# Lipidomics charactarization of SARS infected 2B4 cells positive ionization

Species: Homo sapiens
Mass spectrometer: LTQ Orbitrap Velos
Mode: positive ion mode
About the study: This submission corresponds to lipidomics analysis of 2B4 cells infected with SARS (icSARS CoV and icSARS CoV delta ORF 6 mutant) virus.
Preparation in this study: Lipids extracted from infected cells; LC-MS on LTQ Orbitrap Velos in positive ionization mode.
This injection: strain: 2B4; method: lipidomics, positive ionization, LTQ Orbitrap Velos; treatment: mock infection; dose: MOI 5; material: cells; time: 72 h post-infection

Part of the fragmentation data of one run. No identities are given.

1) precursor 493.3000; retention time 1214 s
184.0347	999
324.1503	47
379.1477	50
380.1433	129
418.2120	75
435.2585	125
436.2339	722
437.1904	434

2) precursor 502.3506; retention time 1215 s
304.2438	55
305.2750	83
361.2757	688
431.3452	236
432.3569	104
441.2548	66
443.2861	70
446.2714	86
459.2455	190
467.3257	44
484.3749	356
485.3570	999

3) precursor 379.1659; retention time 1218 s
251.0739	79
267.1066	47
305.0811	100
309.0983	215
319.1764	73
323.1251	999
333.2480	46
343.1912	69
361.1819	472

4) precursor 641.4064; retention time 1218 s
141.0541	47
179.1064	999
219.1739	827
259.1681	44
263.1637	198
281.1395	69
324.3058	84
325.3087	82
337.1994	151
381.2256	44
423.2360	74
585.3407	178
641.4036	728

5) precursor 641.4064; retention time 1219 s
179.0193	172
219.1037	127
259.0975	62
261.1296	48
263.0757	142
325.3350	58
337.2168	86
339.3053	41
341.2989	55
423.2196	60
584.3988	61
585.3236	999
586.3314	119
611.5018	70
622.6667	69
623.4482	295
624.3367	194

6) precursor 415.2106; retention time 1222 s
119.0395	999
126.9790	67
132.9909	53
277.0464	73
279.0833	40
295.0563	245
397.2643	102

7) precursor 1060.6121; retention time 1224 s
251.0638	79
265.1933	82
493.2455	47
535.4546	207
549.4224	221
777.5271	101
793.4697	50
819.5001	979
833.5142	999
1025.6357	70
1042.6085	129
1043.7274	182
1048.8898	41

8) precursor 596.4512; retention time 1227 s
237.0734	60
281.1187	211
293.1581	41
337.1822	999
414.2312	310
455.3568	62
578.3965	80

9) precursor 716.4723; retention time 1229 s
183.9813	63
475.1794	61
531.1941	375
569.3269	188
575.5168	55
587.2448	999
643.3898	78
657.3959	104
698.4875	141
699.5026	198

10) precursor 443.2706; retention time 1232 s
288.2548	61
384.3142	41
386.2045	50
387.1968	999
388.2155	86
424.3410	41
425.2982	300
426.2565	40

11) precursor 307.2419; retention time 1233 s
145.0673	187
195.0878	163
201.1537	634
251.0815	999
289.2151	73

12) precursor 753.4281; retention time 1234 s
339.9641	186
361.3292	412
362.2151	52
379.3416	999
392.3082	182
393.2892	181
655.6447	69
717.4797	54
735.4260	365
736.4050	394

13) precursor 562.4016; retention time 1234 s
105.0335	108
149.0590	141
173.0804	229
184.0729	355
197.0598	495
199.0968	120
210.1849	183
256.2638	132
286.2738	139
303.1564	999
328.8557	75
364.1723	73
380.2029	708
393.1122	554
461.2619	188
485.1494	101
517.3759	97
518.3812	125

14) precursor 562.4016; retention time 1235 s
183.9738	104
303.0722	918
352.2386	163
353.3488	173
364.3029	182
380.2351	870
390.2334	721
421.4008	178
443.2965	133
461.2554	241
475.0893	398
503.3544	193
506.3453	115
518.4680	200
526.3728	169
527.2547	222
544.3247	999
545.3208	633

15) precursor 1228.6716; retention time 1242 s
419.1907	175
549.3329	323
569.3495	84
609.3959	69
703.3947	294
833.4838	999
853.4543	140
893.6179	46
987.5533	833
1077.6875	94
1117.6047	961

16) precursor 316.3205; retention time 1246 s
88.1249	50
106.0926	171
270.2221	553
298.3684	92
316.3160	999

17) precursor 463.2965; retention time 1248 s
351.1643	47
389.2066	633
407.2221	999
445.2603	506

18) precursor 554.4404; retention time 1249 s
295.1573	867
356.2537	62
372.2393	999
413.2714	130
506.4446	49
510.4270	60
511.3442	42
536.3681	364
537.3062	225
554.4340	694

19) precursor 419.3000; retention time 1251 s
147.0152	103
148.0018	60
203.1019	685
204.1059	748
259.1594	234
260.1891	499
356.2404	54
363.1657	999
401.2535	63

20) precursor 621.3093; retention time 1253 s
565.2632	999
566.2688	243
621.3142	999

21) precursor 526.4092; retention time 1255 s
183.9966	93
211.0462	813
267.1075	388
270.3111	84
304.3184	55
326.1548	64
341.2560	122
344.1774	484
385.2521	403
421.3212	59
470.3299	104
478.3987	125
480.3422	56
482.3846	129
507.4431	207
508.3505	999
509.3506	475
526.4034	934

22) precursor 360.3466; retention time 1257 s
122.0646	42
233.1517	42
234.1817	55
298.2751	360
304.2620	999
305.2099	62
324.3423	43
342.2409	490
343.3058	314
360.3436	551

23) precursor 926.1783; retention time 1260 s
149.1321	241
167.1426	119
177.1266	44
340.0044	999

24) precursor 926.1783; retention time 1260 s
339.9705	88
552.1375	999
570.1406	136
909.0956	113

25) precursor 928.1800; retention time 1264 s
339.9133	85
342.0334	52
552.1134	650
553.1194	271
554.1155	999
570.1708	81
572.1125	124
667.5092	112
668.6020	46
910.5829	150
911.2415	158

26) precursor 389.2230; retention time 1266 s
129.0070	168
136.9358	64
196.1384	71
245.0396	95
270.2500	63
287.1061	62
298.2702	335
299.2518	100
314.2560	67
315.1557	150
332.2511	684
333.1479	999
343.2570	90
353.3041	68
361.3078	69
370.2907	352
371.2423	804
372.1711	62

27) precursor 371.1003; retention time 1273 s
91.0574	134
266.9980	50
268.9782	81
285.0092	999
299.0612	50
315.1585	145
355.0695	399

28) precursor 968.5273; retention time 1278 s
289.1158	56
419.2532	79
475.2859	90
573.4187	220
703.4116	999
759.4800	47
817.5718	199
835.4825	44
857.4086	540
933.6046	91
950.5872	257
951.6791	552

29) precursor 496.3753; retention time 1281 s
104.0810	247
184.0468	346
288.2680	86
478.3593	999
479.3941	120

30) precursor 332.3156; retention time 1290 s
91.0543	40
118.0863	34
122.0812	223
240.2686	91
284.2949	299
314.3056	39
332.3135	999

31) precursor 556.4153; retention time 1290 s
197.0806	83
270.2788	999
297.1694	252
556.4155	210

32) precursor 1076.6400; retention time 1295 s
265.0938	91
266.1385	46
549.3591	106
550.3203	225
551.3837	123
833.5130	140
834.4994	513
835.4988	999
1058.7051	99
1059.6448	109

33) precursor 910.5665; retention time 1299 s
283.0133	179
509.2750	309
572.3938	41
628.5698	59
649.5598	166
650.5405	999
725.3398	283
763.4121	91
781.3917	316
819.4553	117
837.5311	212
851.5145	103
866.4637	47
874.5646	60
875.5685	139
892.4903	343
893.5576	77

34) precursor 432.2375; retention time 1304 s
147.0290	244
171.1094	410
172.1003	321
273.1973	471
279.2196	168
315.2702	79
320.9371	178
322.9698	147
361.2476	296
362.2919	98
369.3053	115
375.2041	123
376.1869	262
385.3299	191
386.3364	106
413.4294	176
414.2681	585
415.2354	999

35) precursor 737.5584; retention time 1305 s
176.9654	36
184.0485	55
263.2113	151
453.2969	48
517.8560	36
552.6168	58
601.4747	32
639.5311	114
663.6817	32
677.5015	39
681.4460	85
694.4151	40
701.4634	51
702.3427	63
707.4020	78
719.4197	465
720.5433	265
737.5596	999

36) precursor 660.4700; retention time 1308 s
184.0730	644
251.1272	999
252.1307	970
253.1333	369
307.1896	627
308.1932	882
309.1961	556
364.2546	113
365.2594	126
399.1786	127
400.1826	321
401.1862	259
418.1943	135
419.1974	115
456.2441	129
457.2466	156
512.3088	80
513.3115	215

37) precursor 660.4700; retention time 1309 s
474.2687	99
475.2695	123
512.3536	45
513.3669	91
529.3928	91
530.3886	466
531.3622	999
537.2400	40
569.4229	58
586.5588	86
587.4178	258
625.4764	49
642.5444	41
643.4709	61

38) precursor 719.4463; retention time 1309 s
176.1194	430
184.0731	323
219.1741	207
232.1818	93
237.1116	68
267.1224	109
312.1075	69
322.1771	57
323.1852	67
340.1877	296
368.1698	92
414.1665	60
432.1773	268
470.2293	202
488.2397	999
526.2922	129
544.3021	270
600.3634	50

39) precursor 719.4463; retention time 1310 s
478.1568	50
488.2498	217
516.2321	127
534.1848	189
544.2825	999
590.1470	48
600.3705	193
656.4227	94

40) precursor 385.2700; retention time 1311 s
91.0331	113
119.0427	114
129.0800	114
131.0358	121
132.9881	142
135.0813	124
145.0728	142
147.0415	131
159.0665	132
171.0648	147
173.0898	144
187.1345	121
293.1747	172
301.1584	339
311.1494	159
329.1670	582
366.3276	639
367.2852	999

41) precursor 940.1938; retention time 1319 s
339.9772	109
566.1678	999
584.1623	147
923.1125	121

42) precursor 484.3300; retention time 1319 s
104.1067	42
197.0959	225
270.2782	119
288.2935	43
298.3102	117
316.3246	44
332.3156	57
341.3040	263
342.3074	191
343.3107	999

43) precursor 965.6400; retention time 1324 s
341.2771	166
342.3339	227
343.3211	84
464.3486	213
465.2885	194
466.2835	205
482.2942	529
483.3256	999
484.3164	766
947.5532	150
948.7494	83

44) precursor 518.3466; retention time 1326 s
262.1647	203
264.2542	109
377.3006	66
389.1751	144
443.2289	105
444.4982	96
445.2514	297
459.2395	274
461.2427	239
462.2726	509
472.2774	193
473.3227	70
482.2768	106
483.3267	237
499.4028	149
500.4337	999
501.3437	519
507.6598	100

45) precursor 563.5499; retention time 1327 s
282.2373	999
421.2309	51
545.3805	167
546.3793	108

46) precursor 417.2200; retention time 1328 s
119.0509	44
129.0278	279
297.1111	74
311.1275	84
323.1132	42
347.1418	66
361.1414	999
375.1503	59
389.2291	834
399.2421	236

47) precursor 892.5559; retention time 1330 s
163.0385	177
184.0729	160
203.1061	42
219.1012	999
259.1688	679

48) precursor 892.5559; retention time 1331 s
259.1170	366
506.2720	66
527.3675	66
541.3550	192
557.2125	64
595.1678	81
597.4169	97
633.2548	96
651.2753	173
689.4230	211
707.3766	246
745.4300	999
763.4251	442
801.4669	591
819.5317	175
857.5709	210
874.6050	146
875.6269	59

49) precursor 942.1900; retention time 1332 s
340.0674	87
342.0198	52
566.1804	631
567.2009	342
568.1786	999
584.1459	96
585.1993	50
586.1698	121
681.6346	144
682.6407	89
905.9053	44
906.7485	43
923.7332	132
924.6388	282
925.3333	166

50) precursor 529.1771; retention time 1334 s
155.0720	53
339.9896	77
387.2251	50
455.3258	126
473.2570	427
510.3684	83
511.9955	999

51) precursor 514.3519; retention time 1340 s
145.0493	69
269.1168	45
270.2064	153
270.2785	999
271.2822	204
288.2893	219
311.1261	42
317.2433	51
325.1802	49
367.1894	45
385.1978	59
399.3218	95
443.3496	84

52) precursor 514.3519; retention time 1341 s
270.2538	311
271.2318	70
288.2813	80
385.2330	86
399.3114	45
441.2537	999
443.3297	92
458.2653	64
495.5268	105
496.5621	196
497.3625	355
505.4702	74

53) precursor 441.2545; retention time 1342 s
329.1301	109
385.1927	999
441.2590	105

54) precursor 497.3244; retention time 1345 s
104.1069	437
105.1097	90
184.0730	833
185.0766	191
270.2767	46
271.1725	47
342.3082	134
381.2147	100
441.2155	999
453.3625	52
460.9503	60
474.6551	40

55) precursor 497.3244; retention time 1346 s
184.0502	87
342.2905	106
367.2010	69
441.1996	647
442.2172	68
451.2814	56
459.2832	43
461.1793	63
478.4127	82
479.3264	999
480.3023	100

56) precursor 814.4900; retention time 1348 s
183.9793	69
549.2961	450
573.3051	84
627.5757	40
628.5578	67
629.5418	999
673.5550	50
796.5267	299
797.4947	576

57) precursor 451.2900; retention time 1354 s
315.2289	102
345.2396	66
351.2053	286
381.2160	175
397.3072	42
415.3173	991
421.2839	49
451.2926	999

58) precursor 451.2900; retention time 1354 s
351.1948	130
381.2044	221
415.3125	999
421.2390	50
433.2887	98
451.2854	60

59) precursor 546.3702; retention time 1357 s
177.0376	79
249.0488	127
403.2307	46
487.3719	119
511.4326	67
528.3318	199
529.3572	999
529.9934	82

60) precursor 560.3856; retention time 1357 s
291.2073	91
343.2710	134
397.3718	117
417.2838	228
419.2938	187
445.3160	204
446.4484	88
459.4315	103
487.3075	76
490.4773	113
501.3948	271
504.3833	243
516.4610	84
524.7285	163
525.3905	129
530.3128	71
542.4031	910
543.3900	999

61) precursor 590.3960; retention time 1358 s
132.0520	422
177.0283	306
555.3312	50
572.3519	117
573.4091	999

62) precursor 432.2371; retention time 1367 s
143.1064	122
165.0908	40
171.1378	999
172.1412	757
173.1439	83
184.0741	58
233.1507	103
245.1508	61
288.2319	272
312.2963	55
315.2288	713
316.2325	225
329.2442	212
330.2487	87
361.2693	101
376.3417	74
385.3067	91
414.0803	82

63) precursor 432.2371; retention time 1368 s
171.0630	529
172.0676	382
288.2012	264
315.1919	182
316.3192	73
317.2852	65
320.9728	71
322.9363	77
329.2923	319
330.2351	104
361.3211	67
375.2301	118
376.1901	270
385.2987	70
386.2465	105
413.3088	150
414.2650	611
415.1961	999

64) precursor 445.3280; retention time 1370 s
288.2355	45
345.2033	999
346.2438	45
389.2002	318
415.2854	126
427.2901	270
429.0881	93

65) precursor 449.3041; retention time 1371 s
132.9946	56
239.0804	171
245.1305	47
299.2480	66
337.1626	99
343.2598	47
365.2088	71
375.2094	46
379.2138	56
392.2464	96
393.2174	999
407.2565	114
413.3033	131
419.2265	85
421.2899	234
431.3266	293
432.2879	138
434.2818	108

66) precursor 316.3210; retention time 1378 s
106.0848	465
159.0945	323
160.0393	281
173.1615	494
174.1443	324
242.2755	92
245.0720	68
246.0952	61
253.2205	93
254.1974	245
255.3008	460
256.2037	989
260.0953	88
270.2440	999
284.2778	104
297.3417	232
298.3502	706
299.2772	92

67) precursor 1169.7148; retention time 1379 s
518.5825	56
536.4452	188
554.5403	57
698.5945	424
716.5572	138
860.7156	194
878.6027	74
1151.7079	999

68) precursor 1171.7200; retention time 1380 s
302.3247	219
303.3475	157
507.4587	82
520.5523	139
537.5794	274
538.6870	157
554.7385	87
699.5989	285
700.6389	352
717.8129	147
718.6835	91
861.8915	101
862.7713	170
880.7497	88
1135.8768	84
1153.7734	999
1154.8059	132
1171.7128	613

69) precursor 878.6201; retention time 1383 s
536.5164	247
554.6043	49
619.4825	141
860.6174	999
861.5348	100

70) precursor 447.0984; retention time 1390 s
177.0909	70
265.0981	91
321.1610	226
335.1765	122
345.2396	125
346.2422	330
390.2277	45
391.2391	999
416.3200	51
429.3726	115

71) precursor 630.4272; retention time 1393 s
155.0502	63
172.0609	304
347.1394	114
403.2370	527
459.2728	999
459.9185	45
557.2932	51
574.3826	93
613.4128	385

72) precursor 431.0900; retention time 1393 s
171.0880	108
341.0022	182
341.9915	252
342.9885	999
360.9987	77
413.2969	44

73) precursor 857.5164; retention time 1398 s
183.1020	40
184.0730	999
185.0767	87
185.1321	70
187.1486	48
201.1632	54
243.2098	46
259.1686	155
267.2099	187
283.0191	127
285.2204	239
313.2731	522
341.2464	341
597.4852	130
857.5225	78

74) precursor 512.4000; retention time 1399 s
104.1069	999
105.1101	330
106.1107	41
184.0730	179
185.0766	77
186.0770	42
270.2790	47
316.3206	81
494.3828	48
512.3935	421
